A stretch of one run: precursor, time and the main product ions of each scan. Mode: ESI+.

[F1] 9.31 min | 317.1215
#Ion m/z, Int.
80.947, 492
107.051, 356
107.967, 439
124.966, 318
181.056, 386
190.901, 340
200.982, 371
201.097, 318
231.119, 439
244.156, 333
246.863, 447
257.136, 371
269.863, 333
273.087, 447
278.163, 325
285.718, 325
299.246, 431
317.119, 999

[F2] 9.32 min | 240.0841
#Ion m/z, Int.
98.916, 155
109.095, 235
141.162, 327
156.118, 299
158.083, 287
166.043, 241
168.850, 57
172.099, 941
173.102, 356
174.222, 264
180.070, 247
181.082, 201
188.081, 247
198.218, 362
205.047, 253
211.130, 190
240.086, 999

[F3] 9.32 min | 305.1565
#Ion m/z, Int.
130.866, 148
149.128, 87
156.948, 109
175.105, 98
211.838, 13
228.070, 80
228.139, 146
237.109, 90
238.062, 162
239.085, 106
264.149, 64
303.145, 87
303.228, 138
305.157, 999

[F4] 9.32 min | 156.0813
#Ion m/z, Int.
87.064, 174
97.072, 131
138.089, 160
139.971, 16
156.079, 999

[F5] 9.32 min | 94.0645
#Ion m/z, Int.
77.056, 202
85.158, 189
94.065, 999

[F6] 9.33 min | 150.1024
#Ion m/z, Int.
82.950, 533
109.077, 506
110.076, 506
132.077, 732
150.104, 999

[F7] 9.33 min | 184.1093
#Ion m/z, Int.
99.974, 376
161.964, 390
169.083, 300
184.111, 999

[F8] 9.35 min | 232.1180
#Ion m/z, Int.
87.042, 270
96.925, 245
130.080, 162
134.063, 207
135.089, 162
140.933, 232
144.878, 216
162.911, 191
164.900, 199
172.097, 999
173.099, 228
184.889, 336
185.890, 162
188.149, 191
189.118, 203
190.897, 211
191.131, 257
203.138, 141

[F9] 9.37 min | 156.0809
#Ion m/z, Int.
85.039, 133
95.070, 170
100.076, 184
156.080, 999

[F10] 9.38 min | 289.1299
#Ion m/z, Int.
80.948, 220
87.041, 220
107.963, 333
172.095, 279
204.060, 258
221.099, 226
233.079, 48
242.853, 489
247.879, 140
249.105, 258
250.160, 172
253.185, 193
272.214, 252
284.168, 193
289.128, 999

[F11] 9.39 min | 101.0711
#Ion m/z, Int.
100.078, 394
100.947, 306
101.070, 999
101.107, 233

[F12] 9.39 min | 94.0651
#Ion m/z, Int.
77.041, 484
94.065, 999

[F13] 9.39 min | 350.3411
#Ion m/z, Int.
90.973, 190
109.017, 244
123.122, 222
139.117, 266
153.168, 201
181.158, 157
183.049, 230
186.131, 193
218.205, 193
240.088, 212
269.094, 190
282.993, 259
284.956, 160
294.888, 160
303.267, 175
321.318, 149
322.327, 179
350.343, 999

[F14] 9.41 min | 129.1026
#Ion m/z, Int.
112.083, 110
129.103, 999

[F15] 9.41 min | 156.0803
#Ion m/z, Int.
99.017, 276
101.069, 146
156.080, 999

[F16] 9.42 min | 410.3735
#Ion m/z, Int.
87.058, 331
109.100, 313
135.115, 619
149.130, 362
172.098, 349
174.107, 539
182.152, 386
221.176, 313
252.228, 343
317.296, 368
338.337, 582
348.325, 411
350.350, 374
377.323, 300
394.351, 300
408.247, 515
408.377, 466
410.372, 999

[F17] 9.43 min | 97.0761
#Ion m/z, Int.
96.042, 294
96.069, 196
97.077, 999
97.097, 362

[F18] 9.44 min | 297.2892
#Ion m/z, Int.
87.041, 300
129.100, 219
135.122, 437
151.072, 300
161.110, 187
171.098, 225
175.115, 275
184.887, 300
184.923, 343
216.157, 237
249.969, 250
252.149, 225
252.878, 256
254.151, 269
257.247, 287
263.226, 281
279.236, 362
297.286, 999

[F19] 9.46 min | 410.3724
#Ion m/z, Int.
113.130, 204
130.962, 227
133.084, 218
184.172, 213
214.087, 208
226.952, 199
228.224, 260
241.229, 194
269.864, 199
279.272, 312
308.151, 298
339.340, 227
366.743, 227
367.380, 265
376.321, 450
391.339, 279
408.353, 227
410.375, 999

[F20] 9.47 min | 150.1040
#Ion m/z, Int.
108.082, 264
121.078, 329
122.063, 245
132.086, 271
133.082, 412
134.070, 226
150.103, 999

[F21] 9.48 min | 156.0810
#Ion m/z, Int.
98.091, 164
139.018, 170
156.083, 999

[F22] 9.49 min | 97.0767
#Ion m/z, Int.
97.077, 999

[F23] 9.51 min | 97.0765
#Ion m/z, Int.
96.921, 312
97.078, 999

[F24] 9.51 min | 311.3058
#Ion m/z, Int.
87.043, 249
90.935, 279
97.105, 203
125.095, 218
140.907, 203
158.960, 167
172.101, 396
184.883, 167
216.107, 208
225.197, 198
242.847, 238
243.936, 320
244.100, 289
254.093, 304
269.106, 289
279.146, 198
309.335, 264
311.306, 999

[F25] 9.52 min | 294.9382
#Ion m/z, Int.
90.980, 694
97.099, 361
101.059, 425
137.133, 361
152.149, 298
158.967, 999
172.095, 290
192.088, 319
226.953, 843
249.118, 305
250.881, 383
253.116, 383
254.101, 319
265.253, 432
270.030, 340
279.146, 347
293.219, 602
293.306, 411

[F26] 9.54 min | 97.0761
#Ion m/z, Int.
97.009, 299
97.076, 999
97.093, 390

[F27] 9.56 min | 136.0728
#Ion m/z, Int.
100.971, 287
109.077, 281
109.093, 114
119.059, 305
123.084, 281
136.071, 999

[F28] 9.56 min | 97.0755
#Ion m/z, Int.
77.914, 281
85.672, 144
97.076, 999

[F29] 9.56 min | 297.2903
#Ion m/z, Int.
80.952, 478
87.041, 630
90.976, 521
115.111, 521
163.001, 456
163.146, 456
184.888, 510
199.182, 532
213.102, 445
227.962, 662
252.879, 532
254.281, 521
257.187, 423
257.263, 640
263.161, 521
264.168, 565
283.173, 478
297.290, 999

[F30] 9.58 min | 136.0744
#Ion m/z, Int.
109.075, 184
136.074, 999

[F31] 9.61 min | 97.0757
#Ion m/z, Int.
96.065, 464
97.075, 999

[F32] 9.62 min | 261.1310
#Ion m/z, Int.
80.947, 44
90.975, 64
101.061, 60
141.112, 28
160.110, 27
161.083, 59
172.092, 44
179.212, 47
183.087, 31
186.117, 44
200.081, 43
202.094, 49
203.070, 36
204.089, 58
216.143, 47
232.115, 59
244.110, 44
261.131, 999

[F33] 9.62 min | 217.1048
#Ion m/z, Int.
80.947, 360
82.947, 593
90.978, 420
93.067, 153
135.126, 233
157.081, 320
158.056, 313
158.085, 406
161.068, 306
162.104, 253
171.053, 533
172.099, 340
174.095, 406
175.892, 293
176.085, 386
190.244, 433
199.120, 186
217.107, 999

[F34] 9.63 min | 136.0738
#Ion m/z, Int.
91.073, 999
118.063, 894
119.059, 789

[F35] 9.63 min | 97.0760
#Ion m/z, Int.
97.060, 162
97.077, 999

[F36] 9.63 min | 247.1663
#Ion m/z, Int.
80.946, 93
90.975, 140
97.060, 149
104.008, 129
107.971, 187
124.087, 999
148.083, 126
161.020, 143
165.977, 67
172.100, 321
178.021, 120
178.149, 93
188.119, 181
206.070, 175
206.096, 91
206.125, 88
216.894, 134
247.168, 164

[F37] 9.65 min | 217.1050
#Ion m/z, Int.
80.946, 206
82.945, 140
109.075, 197
159.085, 180
161.068, 180
163.098, 188
168.920, 75
172.006, 127
174.201, 276
175.084, 206
187.125, 83
199.092, 223
200.129, 166
217.106, 999

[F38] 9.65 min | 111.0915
#Ion m/z, Int.
95.061, 152
111.091, 999

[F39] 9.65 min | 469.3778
#Ion m/z, Int.
84.914, 185
90.977, 172
165.125, 151
218.923, 203
226.949, 185
254.098, 179
287.181, 440
288.180, 172
298.134, 189
299.188, 179
353.807, 158
373.175, 189
373.782, 223
385.118, 220
421.005, 182
466.540, 175
467.357, 175
469.374, 999

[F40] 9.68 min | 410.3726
#Ion m/z, Int.
142.120, 215
171.110, 260
175.000, 264
179.081, 299
186.113, 313
196.171, 343
266.176, 260
275.118, 260
290.249, 211
321.003, 260
348.325, 225
351.179, 260
351.347, 264
363.320, 255
380.205, 225
408.268, 220
408.381, 215
410.376, 999

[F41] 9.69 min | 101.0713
#Ion m/z, Int.
83.068, 205
84.046, 226
101.071, 999

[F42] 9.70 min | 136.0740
#Ion m/z, Int.
97.076, 999

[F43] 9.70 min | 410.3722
#Ion m/z, Int.
114.090, 327
168.043, 286
175.952, 391
182.971, 356
188.974, 321
226.955, 345
249.218, 304
266.163, 269
290.175, 257
322.305, 310
337.343, 257
342.206, 298
343.222, 380
370.250, 269
371.157, 298
376.319, 350
401.042, 286
410.373, 999

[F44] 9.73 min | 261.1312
#Ion m/z, Int.
93.992, 49
124.090, 101
128.106, 55
158.960, 47
162.996, 75
177.023, 81
184.100, 51
187.076, 59
199.186, 60
203.093, 55
206.922, 79
215.022, 17
243.126, 43
258.199, 30
259.289, 55
261.131, 999

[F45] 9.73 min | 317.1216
#Ion m/z, Int.
80.944, 297
82.945, 155
90.979, 278
107.971, 221
107.985, 132
138.136, 221
148.936, 132
175.110, 203
182.896, 217
193.007, 193
199.168, 283
206.133, 174
215.130, 94
233.164, 278
248.146, 231
280.107, 231
298.206, 254
317.122, 999

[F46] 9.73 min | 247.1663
#Ion m/z, Int.
80.949, 162
124.087, 999
125.088, 415
144.006, 259
149.089, 289
166.118, 331
172.099, 638
186.114, 337
187.122, 307
189.078, 180
189.113, 162
190.988, 259
204.143, 217
206.142, 241
218.197, 217
221.164, 319
231.080, 331
231.129, 283

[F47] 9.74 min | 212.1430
#Ion m/z, Int.
110.061, 186
120.061, 318
120.085, 440
130.086, 263
149.060, 259
152.068, 213
152.117, 236
153.102, 195
154.112, 173
155.054, 164
169.173, 195
171.105, 182
182.069, 259
182.095, 263
187.158, 250
195.123, 245
196.104, 204
212.143, 999

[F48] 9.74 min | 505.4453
#Ion m/z, Int.
113.133, 905
136.126, 429
162.905, 468
183.215, 460
253.990, 359
327.829, 429
367.238, 492
372.158, 390
389.850, 414
427.310, 343
437.186, 336
437.235, 351
447.409, 414
448.111, 531
464.123, 336
467.367, 999
468.377, 367
502.331, 343

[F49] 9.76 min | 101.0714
#Ion m/z, Int.
100.078, 426
100.666, 140
101.072, 999
101.105, 182
101.383, 419

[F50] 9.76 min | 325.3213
#Ion m/z, Int.
90.974, 268
111.090, 310
111.117, 284
125.033, 321
157.999, 189
158.965, 489
196.871, 226
216.921, 231
217.059, 279
229.207, 184
264.162, 221
267.124, 305
284.299, 210
307.196, 237
308.291, 300
323.130, 237
323.198, 184
325.323, 999

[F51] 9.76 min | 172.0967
#Ion m/z, Int.
87.043, 999
172.096, 581

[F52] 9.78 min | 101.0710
#Ion m/z, Int.
83.582, 25
101.071, 999

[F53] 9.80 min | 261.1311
#Ion m/z, Int.
80.951, 53
90.978, 60
103.954, 32
125.084, 67
135.004, 46
144.101, 52
148.936, 55
172.092, 46
176.080, 45
177.100, 66
177.163, 51
200.132, 53
201.134, 21
203.065, 34
233.137, 51
242.138, 72
259.216, 37
261.130, 999

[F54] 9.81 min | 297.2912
#Ion m/z, Int.
90.977, 378
97.103, 437
158.968, 446
162.994, 378
167.173, 378
184.890, 824
185.167, 437
188.100, 378
196.121, 378
198.224, 417
205.107, 456
225.165, 369
227.957, 320
239.239, 534
254.104, 417
275.290, 456
279.153, 437
297.290, 999

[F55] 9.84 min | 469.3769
#Ion m/z, Int.
104.972, 60
109.066, 72
114.892, 58
127.145, 81
162.907, 63
167.039, 71
184.883, 70
193.071, 78
203.121, 85
226.952, 63
265.965, 89
277.094, 68
287.179, 215
450.349, 58
467.211, 72
467.360, 148
467.534, 70
469.378, 999

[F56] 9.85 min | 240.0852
#Ion m/z, Int.
87.043, 192
111.094, 213
114.094, 243
131.835, 149
141.077, 218
158.080, 213
172.093, 999
172.821, 51
173.092, 184
173.939, 111
180.067, 154
186.220, 226
195.098, 248
195.129, 107
205.189, 192
208.102, 213
225.105, 158
240.084, 525

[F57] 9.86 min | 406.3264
#Ion m/z, Int.
80.947, 343
162.083, 442
183.154, 389
193.142, 450
198.123, 420
221.099, 313
226.956, 450
228.284, 404
268.109, 313
269.168, 427
280.227, 496
300.810, 480
309.094, 397
317.058, 320
345.162, 320
347.126, 320
404.309, 336
406.327, 999

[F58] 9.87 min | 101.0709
#Ion m/z, Int.
100.753, 96
101.071, 999
101.106, 445

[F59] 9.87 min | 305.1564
#Ion m/z, Int.
86.092, 67
137.098, 89
161.138, 78
167.124, 87
173.101, 63
203.076, 58
205.073, 58
218.053, 77
219.173, 76
222.221, 48
226.087, 66
248.121, 60
248.186, 66
263.210, 48
276.108, 56
285.281, 78
303.146, 122
305.156, 999

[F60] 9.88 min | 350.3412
#Ion m/z, Int.
80.945, 91
97.101, 95
121.988, 97
171.142, 100
210.192, 100
215.112, 133
216.926, 100
225.206, 93
226.949, 109
229.174, 100
251.183, 131
281.176, 117
283.123, 111
284.806, 111
291.165, 95
293.112, 109
303.305, 162
350.343, 999

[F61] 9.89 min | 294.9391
#Ion m/z, Int.
82.912, 298
90.976, 836
97.101, 208
101.067, 331
158.963, 449
159.962, 219
166.105, 354
168.092, 275
225.147, 270
226.950, 999
229.008, 196
259.280, 292
265.252, 225
275.227, 264
280.260, 230
293.159, 326
293.207, 314
293.245, 286

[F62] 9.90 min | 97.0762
#Ion m/z, Int.
96.061, 186
97.076, 999
97.111, 29

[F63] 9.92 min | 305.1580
#Ion m/z, Int.
117.003, 183
164.079, 106
172.092, 132
207.125, 143
227.132, 126
231.125, 160
235.026, 106
236.916, 146
239.100, 123
245.152, 106
249.139, 89
259.100, 140
259.187, 112
263.216, 143
264.123, 94
264.207, 106
303.145, 163
305.157, 999

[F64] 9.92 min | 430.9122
#Ion m/z, Int.
90.978, 434
101.974, 110
158.961, 359
183.108, 179
211.083, 129
226.951, 999
227.958, 118
245.076, 110
250.885, 147
262.137, 139
294.949, 153
387.356, 118
428.223, 150
428.297, 115
429.238, 163
429.288, 193
429.316, 265
429.349, 142

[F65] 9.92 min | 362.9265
#Ion m/z, Int.
90.976, 999
101.063, 375
123.115, 222
131.071, 270
158.966, 449
159.994, 275
184.885, 240
218.921, 257
226.950, 960
227.959, 270
258.138, 257
259.244, 218
290.175, 214
294.147, 218
294.942, 231
321.149, 236
361.147, 231
361.216, 266

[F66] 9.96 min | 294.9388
#Ion m/z, Int.
90.977, 999
90.992, 517
158.965, 465
159.964, 272
171.144, 403
185.104, 342
202.994, 359
208.104, 280
224.071, 412
226.949, 780
235.114, 368
237.921, 307
249.108, 377
254.103, 333
278.163, 245
280.146, 394
293.091, 351
293.139, 456

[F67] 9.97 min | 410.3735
#Ion m/z, Int.
113.134, 417
207.156, 370
209.193, 349
218.919, 363
224.101, 376
231.192, 335
237.244, 383
252.881, 315
285.862, 315
297.296, 363
315.305, 438
338.348, 472
367.370, 376
367.447, 417
376.318, 595
408.489, 356
408.799, 342
410.375, 999

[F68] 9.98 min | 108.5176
#Ion m/z, Int.
76.999, 387
77.998, 359
78.995, 366
87.003, 682
87.093, 77
95.014, 520
96.009, 429
97.007, 422
97.896, 204
98.012, 999
98.922, 63
100.026, 106

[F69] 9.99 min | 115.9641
#Ion m/z, Int.
74.935, 191
76.037, 89
91.992, 71
97.969, 166
98.962, 112
102.942, 87
103.862, 93
115.964, 999

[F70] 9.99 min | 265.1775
#Ion m/z, Int.
124.085, 346
141.959, 370
142.099, 483
165.116, 467
184.881, 459
206.139, 411
207.127, 999
208.119, 346
215.985, 362
220.112, 435
220.901, 370
232.836, 411
240.875, 370
241.931, 451
242.008, 346
243.886, 411
247.119, 395
265.177, 749

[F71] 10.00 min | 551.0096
#Ion m/z, Int.
95.008, 199
115.961, 284
232.888, 173
247.925, 238
348.843, 182
377.056, 170
385.466, 196
407.104, 233
445.850, 201
471.985, 179
489.170, 182
527.001, 176
527.986, 999
528.997, 210
536.997, 258
537.491, 173
537.995, 267
539.501, 292

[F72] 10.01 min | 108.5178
#Ion m/z, Int.
77.020, 99
77.996, 85
82.010, 68
86.005, 260
87.004, 999
89.005, 238
90.948, 69
93.967, 68
96.010, 305
96.976, 90
97.874, 83
97.898, 80
98.013, 939
99.014, 98
99.949, 83
105.004, 69
106.033, 109
107.016, 90

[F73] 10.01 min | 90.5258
#Ion m/z, Int.
74.936, 40
77.999, 54
78.999, 119
79.018, 674
79.997, 50
82.994, 44
87.004, 514
88.004, 380
88.023, 999
89.004, 41

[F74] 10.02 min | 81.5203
#Ion m/z, Int.
79.018, 999

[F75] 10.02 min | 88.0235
#Ion m/z, Int.
74.936, 140
75.936, 97
77.003, 281
77.998, 190
79.000, 153
79.016, 84
82.002, 194
86.006, 999

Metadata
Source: Homo sapiens
MS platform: maXis (Bruker Daltonics maXis series)
Preparation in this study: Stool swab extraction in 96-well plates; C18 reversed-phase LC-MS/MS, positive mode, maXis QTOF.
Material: human stool
Project: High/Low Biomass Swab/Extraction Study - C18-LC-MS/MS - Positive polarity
